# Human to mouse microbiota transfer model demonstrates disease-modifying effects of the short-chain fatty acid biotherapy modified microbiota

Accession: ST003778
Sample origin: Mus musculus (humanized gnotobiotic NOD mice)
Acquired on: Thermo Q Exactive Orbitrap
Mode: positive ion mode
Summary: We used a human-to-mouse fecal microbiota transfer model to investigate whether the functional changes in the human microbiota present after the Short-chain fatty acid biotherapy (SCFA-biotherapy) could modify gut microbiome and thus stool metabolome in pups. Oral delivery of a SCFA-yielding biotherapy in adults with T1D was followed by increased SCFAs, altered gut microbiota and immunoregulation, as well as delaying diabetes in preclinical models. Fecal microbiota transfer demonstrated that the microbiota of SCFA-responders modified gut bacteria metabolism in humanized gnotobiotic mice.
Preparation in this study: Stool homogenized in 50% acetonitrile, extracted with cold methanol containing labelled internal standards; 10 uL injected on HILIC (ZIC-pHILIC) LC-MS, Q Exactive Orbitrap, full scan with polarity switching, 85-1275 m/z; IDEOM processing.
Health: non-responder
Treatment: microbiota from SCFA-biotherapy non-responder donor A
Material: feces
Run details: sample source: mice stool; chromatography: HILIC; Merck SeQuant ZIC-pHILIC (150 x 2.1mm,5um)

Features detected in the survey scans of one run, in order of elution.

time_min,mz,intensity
8.13,322.213,9.8e5
8.15,247.129,4.4e6
8.15,233.102,1.8e6
8.15,221.095,1.8e6
8.15,168.102,1.1e6
8.15,354.118,1.0e6
8.16,216.087,3.7e6
8.16,168.066,2.4e6
8.16,344.133,2.2e6
8.16,304.166,1.5e6
8.16,350.144,1.2e6
8.16,187.080,1.1e6
8.18,377.171,4.7e6
8.18,183.077,9.9e5
8.19,361.171,1.0e6
8.21,224.140,3.1e6
8.21,204.066,1.3e6
8.21,260.078,1.3e6
8.22,407.266,1.7e6
8.22,249.096,1.5e6
8.22,287.071,1.4e6
8.22,301.176,1.2e6
8.24,217.119,2.8e6
8.24,167.082,1.4e6
8.25,313.119,4.0e6
8.25,335.124,1.6e6
8.25,225.087,1.3e6
8.25,397.165,1.3e6
8.25,453.198,9.5e5
8.27,259.129,3.1e6
8.27,255.107,1.8e6
8.27,317.137,1.5e6
8.27,258.080,1.1e6
8.27,159.066,1.0e6
8.27,351.176,1.0e6
8.29,263.140,1.9e6
8.29,264.145,1.7e6
8.29,412.161,1.2e6
8.29,330.168,1.0e6
8.29,383.182,9.7e5
8.30,284.112,3.6e6
8.30,356.133,1.7e6
8.30,373.234,1.7e6
8.30,403.183,1.1e6
8.30,421.161,1.0e6
8.30,329.171,9.5e5
8.32,246.134,4.6e6
8.32,322.177,3.4e6
8.32,506.306,1.5e6
8.32,273.109,1.3e6
8.32,220.098,1.2e6
8.32,262.094,1.1e6
8.32,244.082,9.6e5
8.33,282.133,4.1e6
8.33,352.200,3.2e6
8.33,182.118,1.4e6
8.33,253.658,1.4e6
8.33,201.076,1.3e6
8.33,151.039,1.3e6
8.35,218.093,2.4e6
8.35,278.161,1.8e6
8.35,254.114,1.6e6
8.35,144.983,1.3e6
8.35,307.202,1.1e6
8.35,414.176,1.0e6
8.36,112.076,9.9e5
8.38,200.104,1.8e6
8.38,380.193,1.5e6
8.38,383.146,9.5e5
8.39,222.098,2.2e6
8.39,308.136,2.0e6
8.39,294.120,1.8e6
8.39,319.202,1.4e6
8.39,433.134,9.5e5
8.41,505.295,2.3e6
8.41,268.154,1.9e6
8.41,159.085,1.6e6
8.41,274.141,1.3e6
8.42,178.108,3.2e6
8.42,282.120,2.5e6
8.42,187.061,1.2e6
8.44,209.056,2.5e6
8.44,195.087,1.9e6
8.44,331.130,1.6e6
8.44,154.050,9.5e5
8.45,217.070,2.5e6
8.45,177.076,2.0e6
8.45,256.065,1.9e6
8.45,319.150,1.3e6
8.45,421.163,9.7e5
8.47,324.158,2.6e6
8.47,131.071,1.2e6
8.47,178.054,1.0e6
8.47,187.145,1.0e6
8.48,292.118,5.0e6
8.48,241.118,3.4e6
8.48,157.086,1.5e6
8.48,141.055,1.2e6
8.48,143.082,9.7e5
8.48,397.170,9.7e5
8.50,152.071,3.6e6
8.50,373.282,3.4e6
8.50,336.158,1.7e6
8.50,298.142,1.7e6
8.50,306.098,1.3e6
8.50,154.087,1.1e6
8.51,258.109,3.6e6
8.51,402.176,1.0e6
8.53,290.138,1.9e6
8.53,337.153,1.5e6
8.54,150.092,3.4e6
8.54,166.050,1.9e6
8.54,337.213,1.3e6
8.54,274.093,1.1e6
8.54,417.272,9.9e5
8.56,184.097,4.3e6
8.56,429.166,1.6e6
8.56,232.108,1.6e6
8.57,328.138,3.7e6
8.57,250.094,2.7e6
8.59,357.166,1.3e6
8.59,129.055,1.2e6
8.60,308.162,1.8e6
8.60,343.153,1.7e6
8.60,355.103,1.0e6
8.62,375.193,4.8e6
8.62,268.130,3.2e6
8.62,236.128,2.4e6
8.62,388.160,1.7e6
8.62,287.161,1.4e6
8.62,365.136,1.3e6
8.63,134.081,4.6e6
8.63,243.087,3.9e6
8.63,218.049,9.8e5
8.65,245.060,3.0e6
8.65,289.118,2.3e6
8.65,237.124,1.9e6
8.65,338.184,1.7e6
8.65,173.093,1.5e6
8.65,271.099,1.3e6
8.65,441.188,1.1e6
8.65,309.109,1.0e6
8.66,276.145,3.0e6
8.66,170.093,2.5e6
8.66,362.182,2.3e6
8.66,203.092,2.1e6
8.66,616.187,1.8e6
8.66,188.038,1.6e6
8.66,334.149,1.6e6
8.66,238.129,1.3e6
8.66,399.178,1.2e6
8.66,141.114,1.2e6
8.66,145.061,1.1e6
8.66,326.142,9.5e5
8.69,216.098,4.2e6
8.69,197.129,1.4e6
8.69,136.062,1.1e6
8.69,346.177,1.0e6
8.71,179.082,3.7e6
8.71,98.060,2.9e6
8.71,280.155,1.9e6
8.71,283.080,1.4e6
8.71,298.148,1.3e6
8.71,219.098,1.2e6
8.71,315.135,9.5e5
8.72,465.189,1.5e6
8.72,367.187,1.2e6
8.74,164.092,2.2e6
8.74,216.070,2.1e6
8.74,158.092,2.1e6
8.74,317.081,1.5e6
8.74,273.117,1.0e6
8.74,396.169,9.7e5
8.75,284.149,3.8e6
8.75,215.139,3.0e6
8.75,199.108,2.6e6
8.75,281.077,2.3e6
8.75,344.198,1.8e6
8.75,184.061,1.7e6
8.75,503.280,1.7e6
8.75,196.108,1.6e6
8.75,448.217,1.3e6
8.77,201.096,3.5e6
8.77,168.102,1.2e6
8.77,139.039,1.1e6
8.80,382.114,2.3e6
8.80,435.236,2.2e6
8.80,217.082,1.3e6
8.80,300.107,1.2e6
8.80,123.044,1.2e6
8.80,221.122,1.1e6
8.81,202.108,4.7e6
8.81,280.129,4.0e6
8.83,278.125,3.5e6
8.83,229.099,3.3e6
8.83,287.144,1.0e6
8.85,254.139,3.1e6
8.85,250.072,1.2e6
8.85,252.144,9.6e5
8.86,410.131,2.5e6
